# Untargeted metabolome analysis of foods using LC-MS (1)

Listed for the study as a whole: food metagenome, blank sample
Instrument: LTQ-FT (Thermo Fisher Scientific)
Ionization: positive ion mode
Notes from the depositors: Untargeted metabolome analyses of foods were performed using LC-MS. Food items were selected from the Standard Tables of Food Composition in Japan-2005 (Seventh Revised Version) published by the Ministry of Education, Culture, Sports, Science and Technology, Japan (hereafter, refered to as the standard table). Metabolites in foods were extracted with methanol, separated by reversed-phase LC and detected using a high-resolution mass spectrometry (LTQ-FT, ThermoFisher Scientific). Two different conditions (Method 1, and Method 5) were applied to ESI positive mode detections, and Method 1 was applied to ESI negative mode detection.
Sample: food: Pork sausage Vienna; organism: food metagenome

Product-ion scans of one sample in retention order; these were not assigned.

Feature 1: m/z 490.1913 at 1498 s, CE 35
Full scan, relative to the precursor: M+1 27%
454.189: 48
472.254: 999

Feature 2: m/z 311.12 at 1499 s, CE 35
194.895: 39
213.266: 89
293.130: 999

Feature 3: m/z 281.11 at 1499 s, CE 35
119.939: 999
133.925: 34
181.918: 40
235.086: 51
239.843: 37
263.063: 178
263.972: 93
265.044: 34
271.881: 47

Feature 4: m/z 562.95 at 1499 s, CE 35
307.913: 149
368.403: 654
369.212: 142
406.997: 302
408.346: 230
409.722: 132
430.134: 284
432.258: 111
465.306: 404
473.097: 189
480.714: 696
487.454: 187
511.878: 207
519.993: 113
542.193: 999
545.161: 174
549.091: 297
553.699: 261

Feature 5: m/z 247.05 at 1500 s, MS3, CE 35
144.097: 105
201.164: 62
229.117: 999
230.148: 144

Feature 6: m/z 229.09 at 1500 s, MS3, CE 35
138.043: 62
144.097: 94
156.106: 946
168.056: 303
171.890: 30
183.058: 999
184.145: 32
185.137: 80
201.112: 84

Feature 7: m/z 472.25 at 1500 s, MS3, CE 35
244.184: 52
292.169: 106
310.203: 999
426.355: 34
454.237: 205

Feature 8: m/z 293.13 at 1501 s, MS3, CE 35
182.057: 223
247.136: 999
275.113: 280

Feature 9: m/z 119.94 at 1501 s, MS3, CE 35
93.158: 999

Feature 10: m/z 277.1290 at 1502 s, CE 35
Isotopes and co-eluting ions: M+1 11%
109.970: 119
156.049: 55
191.992: 51
210.038: 43
215.141: 107
231.097: 785
235.241: 70
259.156: 999

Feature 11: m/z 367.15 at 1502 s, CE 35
202.131: 76
205.070: 80
213.208: 34
229.101: 512
230.163: 84
247.053: 999
254.163: 70
271.134: 316
276.195: 59
296.160: 49
301.152: 65
313.189: 92
314.178: 42
321.163: 37
331.117: 231
332.237: 51
349.231: 429
350.269: 157

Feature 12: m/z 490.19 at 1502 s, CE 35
472.286: 999

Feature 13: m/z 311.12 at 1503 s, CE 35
213.158: 58
293.119: 999

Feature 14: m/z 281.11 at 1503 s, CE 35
119.965: 999
181.796: 57
239.101: 36
240.056: 57
262.971: 219
264.271: 123

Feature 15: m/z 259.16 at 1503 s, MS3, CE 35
192.073: 82
215.150: 489
231.164: 999

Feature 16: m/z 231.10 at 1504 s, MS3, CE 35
159.992: 406
172.158: 37
213.134: 988
214.192: 999

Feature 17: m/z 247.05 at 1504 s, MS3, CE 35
144.067: 104
201.114: 77
202.166: 68
229.120: 999
230.192: 98

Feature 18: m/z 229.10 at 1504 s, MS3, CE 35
130.251: 43
144.171: 38
156.054: 630
168.031: 410
183.072: 999
185.003: 274
194.077: 90
201.115: 67

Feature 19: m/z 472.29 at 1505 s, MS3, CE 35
292.150: 139
310.258: 999
454.209: 157

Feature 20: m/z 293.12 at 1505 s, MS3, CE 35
182.055: 238
247.068: 999
275.040: 293

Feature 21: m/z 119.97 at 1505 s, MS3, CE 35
90.032: 999
93.142: 921

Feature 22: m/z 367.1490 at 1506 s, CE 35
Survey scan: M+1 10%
202.162: 43
205.101: 96
213.063: 34
229.130: 419
230.160: 93
247.138: 999
254.185: 64
271.141: 283
276.210: 63
296.206: 65
301.161: 48
313.154: 71
331.232: 191
332.249: 52
349.150: 385
350.089: 174

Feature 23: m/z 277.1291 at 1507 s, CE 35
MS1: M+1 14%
109.992: 129
156.037: 89
192.128: 79
210.070: 42
215.035: 102
231.102: 834
259.086: 999

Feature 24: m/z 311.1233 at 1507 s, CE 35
195.073: 39
213.183: 68
293.124: 999

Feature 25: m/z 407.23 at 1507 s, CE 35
195.028: 37
213.051: 999
310.239: 752
332.413: 59
389.102: 71
397.955: 73

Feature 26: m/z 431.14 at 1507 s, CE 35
137.001: 999
156.156: 145
203.137: 105
215.160: 113
232.160: 208
239.102: 90
245.185: 400
260.221: 159
266.040: 167
283.105: 138
326.116: 115
331.910: 114
372.270: 108
381.351: 183
402.705: 336
412.848: 964
419.832: 691
421.967: 377

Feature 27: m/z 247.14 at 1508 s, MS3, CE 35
144.173: 122
157.068: 31
201.106: 51
202.067: 431
229.134: 999
230.196: 204

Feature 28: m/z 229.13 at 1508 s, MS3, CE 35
156.128: 465
168.113: 342
183.126: 999
185.118: 145
194.305: 39
201.023: 71

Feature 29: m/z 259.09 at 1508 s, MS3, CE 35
191.981: 99
215.084: 420
231.155: 999

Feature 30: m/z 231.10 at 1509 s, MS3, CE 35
160.085: 250
186.145: 32
213.160: 825
214.177: 999

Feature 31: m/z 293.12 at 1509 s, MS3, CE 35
182.039: 228
247.097: 999
275.086: 284
276.170: 33

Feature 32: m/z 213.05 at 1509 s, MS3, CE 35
69.880: 171
116.026: 999

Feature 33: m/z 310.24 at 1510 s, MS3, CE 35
97.806: 35
126.029: 74
195.061: 521
213.203: 999

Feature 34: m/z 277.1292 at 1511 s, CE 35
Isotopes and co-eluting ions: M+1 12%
109.991: 132
155.972: 90
192.084: 65
210.105: 41
215.140: 77
231.109: 817
235.165: 89
259.176: 999

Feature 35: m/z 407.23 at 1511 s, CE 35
194.986: 65
213.050: 999
278.147: 53
310.164: 604
332.658: 60
385.311: 89
389.307: 44

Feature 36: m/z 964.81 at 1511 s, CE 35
439.053: 999
689.006: 491

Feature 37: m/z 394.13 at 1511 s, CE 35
247.161: 45
248.074: 113
265.039: 999
319.158: 32
375.298: 33
376.213: 57

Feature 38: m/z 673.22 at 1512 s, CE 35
251.229: 253
419.427: 154
464.206: 315
498.528: 639
508.126: 193
540.404: 461
584.398: 753
589.133: 744
592.964: 216
601.455: 175
609.009: 267
611.203: 318
614.579: 126
639.026: 300
653.465: 999
654.650: 119
661.225: 888
665.491: 480

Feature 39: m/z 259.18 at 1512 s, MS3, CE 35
192.023: 90
215.095: 391
231.094: 999

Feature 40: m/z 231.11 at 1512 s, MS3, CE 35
159.958: 463
172.097: 51
213.118: 999
214.191: 767

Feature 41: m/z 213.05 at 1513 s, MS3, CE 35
69.927: 142
115.946: 999

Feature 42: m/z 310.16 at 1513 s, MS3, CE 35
115.878: 39
125.863: 271
167.221: 30
195.122: 686
213.201: 999

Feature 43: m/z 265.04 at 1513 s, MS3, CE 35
229.984: 242
247.137: 235
248.059: 999

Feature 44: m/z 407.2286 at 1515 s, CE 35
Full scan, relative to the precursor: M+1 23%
195.074: 56
213.051: 999
310.268: 727
388.008: 33

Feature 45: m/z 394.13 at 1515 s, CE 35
229.892: 59
247.229: 54
248.008: 159
265.055: 999
376.295: 52

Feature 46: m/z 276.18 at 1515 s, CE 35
84.911: 77
114.904: 999
143.948: 66
199.148: 317
240.259: 44
258.100: 51
259.008: 41
262.744: 44
266.932: 102
272.254: 32

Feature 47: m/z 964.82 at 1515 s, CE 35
865.796: 999
891.344: 255
928.942: 157

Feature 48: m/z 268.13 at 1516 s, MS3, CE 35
212.062: 999
252.156: 68

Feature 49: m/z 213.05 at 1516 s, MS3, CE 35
69.964: 433
115.849: 999

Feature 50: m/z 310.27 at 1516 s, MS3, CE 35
126.007: 217
195.067: 502
213.172: 999

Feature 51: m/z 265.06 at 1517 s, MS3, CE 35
229.933: 224
247.841: 999

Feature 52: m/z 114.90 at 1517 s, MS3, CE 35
96.838: 999

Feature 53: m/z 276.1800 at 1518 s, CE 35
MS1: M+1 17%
84.891: 49
96.956: 140
114.987: 999
199.063: 290
216.797: 42
258.014: 64

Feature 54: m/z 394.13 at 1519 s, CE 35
229.977: 67
247.166: 59
248.086: 114
265.121: 999
319.177: 31

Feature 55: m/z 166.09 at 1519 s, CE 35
119.960: 999
148.887: 104

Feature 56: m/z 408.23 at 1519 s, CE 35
178.968: 46
188.119: 32
213.184: 999
214.049: 655
228.171: 36
243.180: 118
261.203: 36
292.808: 35
303.328: 80
310.319: 347
311.290: 805
346.769: 39
364.184: 37
366.312: 39
367.051: 122
390.246: 235
396.162: 88
402.856: 35

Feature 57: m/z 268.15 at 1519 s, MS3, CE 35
212.071: 999
252.104: 80

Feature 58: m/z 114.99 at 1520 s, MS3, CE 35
96.162: 54
96.808: 999

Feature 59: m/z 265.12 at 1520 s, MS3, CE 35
189.818: 49
229.347: 161
230.059: 184
247.114: 154
247.974: 999

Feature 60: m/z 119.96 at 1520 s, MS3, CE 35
93.066: 453
103.035: 999

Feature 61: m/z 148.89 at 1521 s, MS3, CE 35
130.919: 999

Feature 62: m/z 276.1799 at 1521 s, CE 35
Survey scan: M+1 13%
85.017: 40
114.890: 999
199.035: 236

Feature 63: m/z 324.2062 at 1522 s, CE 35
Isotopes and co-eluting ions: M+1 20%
212.143: 32
268.180: 999

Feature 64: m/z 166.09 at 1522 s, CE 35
119.970: 999
148.972: 114

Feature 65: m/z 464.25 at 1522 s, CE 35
310.151: 999
349.191: 57
446.134: 59
455.021: 39

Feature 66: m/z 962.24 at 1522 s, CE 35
768.904: 402
770.188: 159
781.248: 711
833.199: 575
847.309: 348
853.918: 999
925.702: 343

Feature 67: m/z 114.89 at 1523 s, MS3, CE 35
72.956: 80
96.843: 999

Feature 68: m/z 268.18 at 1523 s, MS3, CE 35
212.035: 999
252.266: 72

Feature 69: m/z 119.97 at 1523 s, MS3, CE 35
75.409: 132
90.977: 602
92.871: 899
102.864: 999

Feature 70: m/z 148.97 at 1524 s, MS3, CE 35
130.912: 999

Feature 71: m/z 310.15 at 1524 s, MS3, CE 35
115.956: 62
125.926: 218
195.087: 661
213.149: 999

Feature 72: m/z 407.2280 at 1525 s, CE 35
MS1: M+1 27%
117.009: 32
195.980: 52
213.108: 818
214.064: 919
261.224: 137
262.259: 44
268.174: 31
310.175: 309
311.240: 999
314.345: 69
359.746: 33
385.984: 34
390.306: 33
400.947: 160

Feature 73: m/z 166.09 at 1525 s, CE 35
119.931: 999
148.927: 82

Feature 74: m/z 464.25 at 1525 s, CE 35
310.253: 999
349.270: 33
446.289: 51
